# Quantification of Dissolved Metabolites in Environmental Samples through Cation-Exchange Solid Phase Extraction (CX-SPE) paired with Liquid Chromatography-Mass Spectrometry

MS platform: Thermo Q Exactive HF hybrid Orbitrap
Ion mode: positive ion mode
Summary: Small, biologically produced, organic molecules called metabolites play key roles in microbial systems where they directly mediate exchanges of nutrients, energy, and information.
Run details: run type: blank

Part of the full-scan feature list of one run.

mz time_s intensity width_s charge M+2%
124.112 291 1.6e4 7 - -
136.971 291 1.5e4 8 - -
190.061 292 2.7e4 73 - -
151.032 292 2.5e4 104 - -
452.322 292 2.3e4 21 - -
143.118 292 2.2e4 8 - -
167.082 292 1.9e4 32 - -
164.093 292 1.8e4 24 - -
226.211 292 1.7e4 6 - -
134.118 292 1.0e5 24 - -
193.002 292 3.1e4 251 - -
121.076 292 1.9e4 16 - -
299.160 293 2.3e4 42 - -
384.978 293 1.8e4 5 - -
214.180 293 1.6e4 8 - -
89.072 294 6.2e4 28 - -
316.321 294 1.6e4 13 - -
172.108 295 2.5e4 22 - -
289.176 295 2.2e4 15 - -
240.123 295 1.8e4 5 - -
140.107 295 1.8e4 46 - -
197.128 295 1.7e4 21 - -
170.097 295 1.6e4 5 - -
381.109 295 1.5e4 5 - -
149.060 296 2.4e4 19 - -
261.160 296 2.0e4 36 - -
288.144 296 1.9e4 20 - -
273.089 297 6.8e4 29 - -
371.229 297 2.8e4 52 - -
210.185 297 2.1e4 15 - -
250.942 298 2.1e4 5 - -
101.108 298 1.9e4 4 - -
422.202 298 1.9e4 14 - -
227.258 299 2.8e4 7 - -
161.096 299 2.1e4 14 - -
105.034 299 1.9e4 14 - -
328.202 299 1.7e4 7 - -
591.403 299 1.6e4 6 - -
243.134 299 1.5e4 8 - -
105.045 300 1.2e5 7 - -
135.067 300 6.0e4 20 - -
700.098 300 3.8e4 10 - -
137.107 300 3.1e4 169 - -
244.118 300 2.7e4 16 - -
493.327 300 2.4e4 6 - -
329.171 300 2.1e4 14 - -
217.107 300 1.9e4 5 - -
241.003 300 1.8e4 6 - -
489.010 301 6.5e4 13 - -
429.279 301 5.4e4 65 - -
148.993 301 3.4e4 17 - -
123.941 301 3.0e4 17 - -
339.264 301 2.9e4 42 - -
421.233 301 2.7e4 34 - -
297.192 301 2.6e4 20 - -
195.088 301 2.6e4 76 - -
312.041 301 2.5e4 12 - -
358.234 301 2.1e4 33 - -
105.074 301 2.1e4 6 - -
108.081 301 2.0e4 14 - -
416.215 301 1.9e4 15 - -
318.155 301 1.7e4 10 - -
213.094 302 1.2e5 16 - -
251.991 302 6.4e4 307 - -
336.326 302 4.5e4 103 - -
335.029 302 3.6e4 19 - -
141.047 302 3.4e4 21 - -
277.922 302 3.4e4 14 - -
95.975 302 2.7e4 14 - -
170.118 302 2.6e4 83 - -
741.230 302 2.5e4 12 - -
132.056 302 2.5e4 62 - -
314.179 302 2.4e4 73 - -
352.321 302 2.3e4 18 - -
67.030 302 2.0e4 64 - -
251.985 302 2.0e4 23 - -
410.374 302 1.8e4 19 - -
678.997 303 9.5e4 18 - -
98.049 303 9.1e4 17 - -
292.014 303 6.8e4 238 - -
223.977 303 6.3e4 408 - -
163.075 303 3.2e4 183 - -
96.290 303 3.2e4 12 - -
95.800 303 3.0e4 12 - -
475.297 303 2.8e4 130 - -
323.175 303 2.8e4 8 - -
403.234 303 2.6e4 189 - -
445.667 303 2.5e4 10 - -
382.110 303 2.5e4 11 - -
212.901 303 2.4e4 38 - -
61.062 303 2.4e4 7 - -
362.899 303 2.3e4 8 - -
370.233 303 2.1e4 13 - -
177.066 303 2.0e4 10 - -
226.211 303 1.9e4 26 - -
383.400 303 1.7e4 7 - -
280.170 303 1.7e4 7 - -
424.598 303 2.8e4 16 - -
226.108 303 2.8e4 39 - -
192.945 304 6.5e4 14 - -
531.144 304 3.2e4 19 - -
97.065 304 2.8e4 151 - -
320.058 304 2.5e4 19 - -
218.211 304 2.4e4 36 - -
155.082 304 2.2e4 39 - -
294.134 304 2.2e4 18 - -
550.709 304 2.1e4 20 - -
381.238 304 1.9e4 9 - -
388.196 304 1.9e4 27 - -
615.120 305 7.1e4 15 - -
401.248 305 4.6e4 25 - -
680.994 305 4.2e4 14 - -
313.143 305 3.3e4 88 - -
158.081 305 3.0e4 11 - -
512.504 305 2.9e4 134 - -
154.061 305 2.8e4 15 - -
91.042 305 2.6e4 226 - -
167.045 305 2.6e4 7 - -
198.149 305 2.5e4 200 - -
252.138 305 2.5e4 33 - -
572.631 305 2.3e4 11 - -
181.112 305 2.3e4 12 - -
288.144 305 2.2e4 13 - -
313.176 306 1.3e5 255 - -
154.097 306 9.0e4 20 - -
181.102 306 6.5e4 13 - -
346.025 306 5.7e4 10 - -
487.654 306 5.3e4 17 - -
118.117 306 4.2e4 16 - -
150.066 306 3.7e4 39 - -
262.144 306 3.3e4 92 - -
79.042 306 3.3e4 43 - -
897.853 306 2.8e4 18 - -
298.176 306 2.8e4 246 - -
436.342 306 2.7e4 27 - -
318.300 306 2.6e4 135 - -
95.037 306 2.6e4 11 - -
398.994 306 2.5e4 10 - -
316.175 306 2.4e4 34 - -
140.045 306 2.2e4 6 - -
230.056 306 2.1e4 13 - -
388.254 306 2.0e4 21 - -
281.150 306 2.0e4 33 - -
85.040 306 1.8e4 22 - -
336.147 307 5.2e4 201 - -
191.082 307 2.7e4 9 - -
143.118 307 1.6e4 20 - -
95.995 308 2.2e4 9 - -
141.114 308 1.9e4 9 - -
235.075 308 1.8e4 14 - -
128.131 309 9.7e4 33 - -
540.535 309 3.5e4 37 - -
227.256 309 2.9e4 16 - -
134.090 309 2.5e4 8 - -
227.183 309 2.3e4 55 - -
542.384 309 1.6e4 6 - -
147.055 310 1.3e5 27 - -
105.045 310 1.2e5 6 - -
135.097 310 1.2e5 17 - -
146.081 310 6.7e4 42 - -
366.211 310 2.8e4 78 - -
140.071 310 2.3e4 57 - -
308.197 310 2.1e4 11 - -
188.128 310 1.6e4 6 - -
166.086 311 6.5e4 17 - -
151.092 311 5.0e4 29 - -
209.129 311 2.5e4 86 - -
406.056 311 2.2e4 22 - -
240.142 311 1.9e4 19 - -
140.107 311 1.9e4 9 - -
120.081 312 5.8e4 21 - -
717.127 312 1.9e4 8 - -
416.373 312 1.9e4 8 - -
421.233 312 1.6e4 7 - -
391.190 313 2.7e4 150 - -
234.185 313 2.3e4 32 - -
383.134 313 2.2e4 14 - -
382.200 313 2.2e4 16 - -
136.102 313 2.2e4 10 - -
695.145 313 2.1e4 5 - -
406.189 313 1.7e4 12 - -
208.170 314 2.8e4 180 - -
136.103 314 2.3e4 10 - -
173.130 314 2.1e4 11 - -
410.183 314 2.0e4 13 - -
286.201 314 1.8e4 7 - -
127.125 315 3.7e4 19 - -
397.398 315 2.2e4 10 - -
355.102 316 2.1e4 5 - -
246.134 316 1.8e4 16 - -
369.100 317 2.4e4 15 - -
61.062 317 1.9e4 14 - -
126.077 318 3.4e4 7 - -
445.666 318 2.7e4 25 - -
210.185 318 2.0e4 11 - -
152.071 318 1.8e4 10 - -
255.207 318 1.7e4 7 - -
244.264 319 2.3e4 19 - -
340.122 319 2.2e4 10 - -
178.986 319 1.8e4 12 - -
167.118 319 1.6e4 4 - -
137.082 321 3.7e4 10 - -
175.098 321 3.3e4 143 - -
139.098 321 3.2e4 308 - -
164.093 321 2.4e4 11 - -
82.945 321 2.0e4 22 - -
82.053 321 1.7e4 16 - -
121.076 321 1.6e4 12 - -
112.062 322 6.0e4 20 - -
96.056 322 6.0e4 20 - -
100.040 322 2.9e4 21 - -
245.095 323 1.8e4 26 - -
85.051 323 1.6e4 10 - -
148.112 323 2.4e4 72 - -
493.327 323 2.1e4 18 - -
134.096 323 2.0e4 18 - -
140.107 323 1.9e4 20 - -
302.138 323 1.7e4 13 - -
233.915 323 1.7e4 7 - -
121.040 323 1.6e4 8 - -
105.045 324 1.0e5 7 - -
257.165 324 3.8e4 270 - -
121.029 324 2.7e4 248 - -
198.112 324 1.8e4 9 - -
89.060 324 1.8e4 8 - -
212.164 324 1.7e4 20 - -
127.062 324 1.7e4 7 - -
183.113 324 1.6e4 21 - -
103.087 325 1.1e5 4 - -
126.077 325 3.3e4 4 - -
162.066 325 2.7e4 19 - -
136.076 325 2.3e4 82 - -
144.081 325 2.2e4 28 - -
101.108 325 2.1e4 32 - -
354.051 325 2.0e4 8 - -
211.107 325 1.9e4 13 - -
138.969 325 1.8e4 24 - -
434.039 325 1.7e4 12 - -
294.134 325 1.7e4 15 - -
224.092 325 1.7e4 8 - -
111.081 325 1.7e4 9 - -
358.162 326 2.6e4 83 - -
505.120 326 2.6e4 75 - -
153.066 326 2.2e4 48 - -
227.183 326 2.2e4 10 - -
84.045 326 2.0e4 64 - -
416.215 326 1.8e4 9 - -
211.294 326 1.6e4 7 - -
82.066 327 2.0e4 47 - -
182.118 327 1.5e4 14 - -
114.055 328 3.7e4 18 - -
150.091 328 2.2e4 79 - -
371.327 328 1.9e4 12 - -
106.065 328 1.9e4 13 - -
227.255 329 2.2e4 11 - -
108.045 329 1.7e4 13 - -
114.066 330 7.2e4 21 - -
100.087 330 2.9e4 59 - -
258.243 330 2.2e4 22 - -
550.709 330 2.0e4 22 - -
464.993 330 2.0e4 14 - -
220.170 330 1.8e4 9 - -
155.082 330 1.8e4 25 - -
216.124 330 1.8e4 18 - -
213.094 331 1.1e5 17 - -
224.100 331 3.2e4 118 - -
88.022 331 2.6e4 23 - -
86.097 331 2.2e4 15 - -
244.264 331 2.2e4 14 - -
186.066 331 1.7e4 7 - -
268.154 332 2.3e4 47 - -
96.058 332 2.2e4 16 - -
108.081 332 2.0e4 22 - -
85.040 332 1.7e4 13 - -
141.113 332 1.6e4 18 - -
398.125 333 3.9e4 94 - -
506.039 333 2.2e4 68 - -
475.143 333 2.1e4 8 - -
105.034 333 2.0e4 26 - -
204.124 333 1.9e4 8 - -
412.992 333 1.8e4 8 - -
280.170 333 1.7e4 11 - -
121.076 333 1.7e4 26 - -
159.031 333 1.7e4 10 - -
436.343 333 1.6e4 13 - -
243.149 334 4.7e4 168 - -
340.122 334 2.3e4 14 - -
252.137 334 1.8e4 20 - -
158.118 334 1.8e4 21 - -
152.107 334 1.5e4 6 - -
212.901 335 2.4e4 35 - -
209.129 335 2.3e4 62 - -
164.107 335 2.2e4 28 - -
283.165 335 2.1e4 8 - -
251.985 335 1.9e4 38 - -
244.133 336 4.0e4 84 - -
493.327 336 2.0e4 17 - -
149.060 336 2.0e4 11 - -
126.055 336 1.6e4 6 - -
439.211 336 1.6e4 8 - -
352.321 336 1.6e4 8 - -
127.050 337 3.9e4 52 - -
136.994 337 3.6e4 27 - -
161.096 337 2.0e4 46 - -
110.080 337 1.9e4 27 - -
135.055 337 1.9e4 10 - -
152.071 337 1.7e4 13 - -
422.203 337 1.7e4 20 - -
105.045 339 1.1e5 22 - -
382.201 339 1.9e4 39 - -
97.048 339 1.7e4 11 - -
177.113 340 1.8e4 35 - -
399.347 340 2.4e4 25 - -
202.108 340 2.3e4 42 - -
281.150 340 1.9e4 19 - -
695.145 340 1.7e4 7 - -
157.170 341 4.4e4 112 - -
220.169 341 1.8e4 19 - -
213.066 341 1.8e4 20 - -
210.043 341 1.6e4 13 - -
241.003 341 1.5e4 17 - -
420.121 342 1.1e5 168 - -
680.480 342 2.8e4 102 - -
179.064 342 2.1e4 66 - -
164.118 342 2.0e4 18 - -
132.056 342 1.8e4 15 - -
167.082 342 1.7e4 19 - -
132.066 343 5.0e4 24 - -
153.077 343 2.8e4 152 - -
331.202 343 2.7e4 88 - -
123.081 343 2.6e4 145 - -
354.336 343 1.9e4 8 - -
370.234 343 1.8e4 7 - -
209.013 343 1.6e4 11 - -
194.104 344 8.1e4 18 - -
181.108 344 2.6e4 23 - -
183.113 344 2.6e4 13 - -
207.124 344 2.5e4 103 - -
261.121 344 2.2e4 49 - -
141.113 344 1.8e4 6 - -
381.109 344 1.7e4 8 - -
464.993 344 1.7e4 12 - -
137.082 347 2.6e4 31 - -
289.176 347 1.8e4 13 - -
344.228 347 1.7e4 9 - -
281.150 347 1.7e4 8 - -
406.057 347 1.6e4 7 - -
164.136 348 1.8e4 5 - -
158.118 349 2.0e4 8 - -
410.183 349 1.9e4 25 - -
246.134 349 1.9e4 32 - -
137.054 350 3.4e4 20 - -
475.297 350 3.0e4 73 - -
188.128 350 2.4e4 34 - -
211.293 350 2.4e4 18 - -
288.144 350 2.3e4 37 - -
211.169 350 1.7e4 9 - -
105.045 351 1.1e5 4 - -
352.047 351 2.6e4 43 - -
234.185 351 2.6e4 12 - -
244.264 351 2.5e4 28 - -
132.056 351 2.3e4 50 - -
252.138 351 1.7e4 8 - -
111.081 351 1.6e4 10 - -
89.060 351 1.6e4 7 - -
188.032 352 3.2e4 33 - -
153.102 352 2.4e4 110 - -
371.229 352 2.2e4 27 - -
210.185 352 2.1e4 20 - -
136.971 352 1.8e4 10 - -
255.207 352 1.6e4 12 - -
166.050 353 5.1e4 31 - -
148.039 353 2.8e4 30 - -
140.959 353 2.2e4 50 - -
452.321 353 2.1e4 18 - -
233.915 353 1.6e4 7 - -
203.045 354 3.8e4 25 - -
406.203 354 2.4e4 85 - -
155.082 354 2.0e4 8 - -
244.118 354 2.0e4 40 - -
164.045 354 1.9e4 31 - -
165.139 354 1.8e4 15 - -
240.142 354 1.8e4 50 - -
353.207 355 4.0e4 195 - -
101.108 355 2.1e4 14 - -
149.014 355 1.9e4 15 - -
180.109 355 1.6e4 18 - -
445.383 356 5.0e4 255 - -
146.118 356 3.1e4 43 - -
138.055 356 2.2e4 58 - -
258.243 356 1.9e4 15 - -
308.197 356 1.8e4 42 - -
397.398 356 1.7e4 10 - -
242.284 356 1.7e4 9 - -
302.244 357 5.0e4 172 - -
211.108 357 2.4e4 37 - -
191.045 357 2.1e4 19 - -
335.978 357 1.7e4 6 - -
370.234 357 1.7e4 8 - -
227.253 357 1.9e4 5 - -
